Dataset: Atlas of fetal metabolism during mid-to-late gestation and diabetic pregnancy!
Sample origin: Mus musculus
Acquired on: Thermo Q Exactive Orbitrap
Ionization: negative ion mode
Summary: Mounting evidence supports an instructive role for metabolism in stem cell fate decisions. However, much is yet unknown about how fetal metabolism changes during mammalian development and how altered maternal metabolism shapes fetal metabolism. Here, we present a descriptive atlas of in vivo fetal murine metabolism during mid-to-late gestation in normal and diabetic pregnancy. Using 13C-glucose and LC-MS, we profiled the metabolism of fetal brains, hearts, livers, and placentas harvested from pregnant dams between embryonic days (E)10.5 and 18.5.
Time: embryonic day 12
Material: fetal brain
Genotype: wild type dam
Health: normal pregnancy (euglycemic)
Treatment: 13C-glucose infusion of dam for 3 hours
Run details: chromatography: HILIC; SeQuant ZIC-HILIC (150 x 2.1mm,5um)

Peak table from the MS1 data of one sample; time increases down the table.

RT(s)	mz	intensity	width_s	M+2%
405	533.1896	4.2e4	26	-
405	96.9431	4.0e4	16	-
405	185.0108	3.8e4	16	-
405	244.0218	3.5e4	26	-
405	290.9896	3.2e4	23	-
405	363.0212	3.1e4	13	-
405	220.0568	2.9e4	13	-
405	373.0972	2.9e4	13	-
405	224.0112	2.7e4	29	-
405	420.1070	2.7e4	13	-
405	224.9390	2.4e4	19	-
405	320.0755	2.3e4	13	-
405	249.0554	2.2e4	29	-
409	176.0080	2.2e5	16	-
409	170.9953	1.9e5	35	-
409	193.0119	1.6e5	13	-
409	292.0150	1.6e5	16	-
409	189.0866	1.4e5	19	-
409	209.9326	1.1e5	26	-
409	194.9764	8.5e4	19	-
409	256.0484	8.3e4	35	-
409	96.9757	8.3e4	92	-
409	216.0497	8.3e4	22	-
409	178.0051	7.6e4	13	-
409	74.0232	7.4e4	22	-
409	72.0075	7.4e4	22	-
409	321.0477	7.3e4	23	-
409	247.0392	7.0e4	29	-
409	300.1285	6.3e4	16	-
409	319.0018	6.0e4	19	-
409	201.0157	6.0e4	29	-
409	339.0723	5.8e4	19	-
409	132.0286	5.6e4	23	-
409	216.0287	5.4e4	19	-
409	300.0006	5.2e4	16	-
409	318.0107	3.7e4	13	-
409	195.0128	3.5e4	16	-
409	230.0237	3.4e4	16	-
409	187.0903	3.2e4	23	-
409	287.9105	3.2e4	19	-
